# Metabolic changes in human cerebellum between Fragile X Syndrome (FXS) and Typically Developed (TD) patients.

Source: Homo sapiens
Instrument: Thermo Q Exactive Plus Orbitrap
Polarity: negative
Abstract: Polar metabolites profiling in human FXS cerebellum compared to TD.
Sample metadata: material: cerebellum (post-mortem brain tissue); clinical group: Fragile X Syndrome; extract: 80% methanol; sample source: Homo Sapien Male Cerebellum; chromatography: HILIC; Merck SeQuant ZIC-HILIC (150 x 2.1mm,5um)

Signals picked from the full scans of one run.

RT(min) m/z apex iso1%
2.70 146.071 6.1e4 -
2.70 187.062 4.9e4 -
2.70 149.046 4.7e4 -
2.70 133.040 3.9e4 -
2.70 96.055 3.6e4 -
2.70 93.008 3.5e4 -
2.70 228.089 3.4e4 -
2.70 204.088 3.0e4 -
2.70 146.054 2.7e4 -
2.70 158.071 2.7e4 -
2.70 196.062 2.7e4 -
2.70 162.077 2.4e4 -
2.70 255.100 2.4e4 -
2.70 191.093 2.2e4 -
2.70 188.057 2.1e4 -
2.70 164.082 2.1e4 -
2.70 229.084 2.0e4 -
2.72 131.035 1.4e5 -
2.72 157.051 1.2e5 -
2.72 147.067 8.3e4 -
2.72 175.062 5.9e4 -
2.72 198.078 5.6e4 -
2.72 172.062 4.8e4 -
2.72 210.078 4.2e4 -
2.72 225.089 4.1e4 -
2.72 190.073 4.0e4 -
2.72 173.046 3.8e4 -
2.72 212.094 3.1e4 -
2.72 119.024 3.0e4 -
2.72 100.003 2.6e4 -
2.72 200.093 2.4e4 -
2.72 230.104 2.1e4 -
2.75 101.059 1.3e5 -
2.75 220.064 7.0e4 -
2.75 183.067 3.0e4 -
2.75 243.100 2.3e4 -
2.77 144.110 2.8e4 -
2.77 74.989 2.7e4 -
2.77 213.149 2.6e4 -
2.77 172.105 1.9e4 -
2.80 94.029 2.5e4 -
2.82 136.051 1.8e5 -
2.82 99.019 1.3e5 -
2.82 189.077 8.6e4 -
2.82 95.024 8.5e4 -
2.82 131.070 3.7e4 -
2.82 116.034 3.2e4 -
2.82 113.034 3.1e4 -
2.82 115.050 3.1e4 -
2.82 214.072 3.0e4 -
2.85 162.913 3.5e4 -
2.85 113.060 2.5e4 -
2.85 122.024 2.0e4 -
2.87 243.899 9.0e4 -
2.87 85.998 3.3e4 -
2.87 152.071 2.1e4 -
2.89 84.008 1.9e5 -
2.89 168.102 1.9e4 -
2.92 110.974 2.8e4 -
2.94 172.142 2.4e4 -
2.94 183.066 2.3e4 -
2.97 147.067 5.2e4 -
2.97 97.028 2.8e4 -
2.97 151.039 2.6e4 -
2.97 204.124 2.4e4 -
2.97 99.044 2.3e4 -
2.99 131.035 9.9e4 -
2.99 150.066 8.8e4 -
2.99 188.092 8.2e4 -
2.99 125.035 4.5e4 -
2.99 165.077 3.9e4 -
2.99 146.035 3.2e4 -
2.99 156.066 2.1e4 -
2.99 213.143 2.1e4 -
2.99 169.086 2.0e4 -
3.02 218.969 3.3e4 -
3.02 183.138 2.1e4 -
3.07 273.076 3.4e4 -
3.09 933.001 3.2e4 -
3.11 91.029 2.0e5 -
3.11 92.024 1.6e5 -
3.11 136.050 1.5e5 -
3.11 99.019 1.2e5 -
3.11 82.040 1.2e5 -
3.11 124.050 1.0e5 -
3.11 122.035 1.0e5 -
3.11 138.066 9.5e4 -
3.11 111.055 8.4e4 -
3.11 147.067 7.8e4 -
3.11 110.035 7.0e4 -
3.11 97.039 6.2e4 -
3.11 198.078 5.8e4 -
3.11 149.046 5.5e4 -
3.11 263.104 4.6e4 -
3.11 184.061 4.0e4 -
3.11 108.055 3.5e4 -
3.11 225.089 3.4e4 -
3.11 72.008 3.1e4 -
3.11 166.061 3.1e4 -
3.11 94.029 3.0e4 -
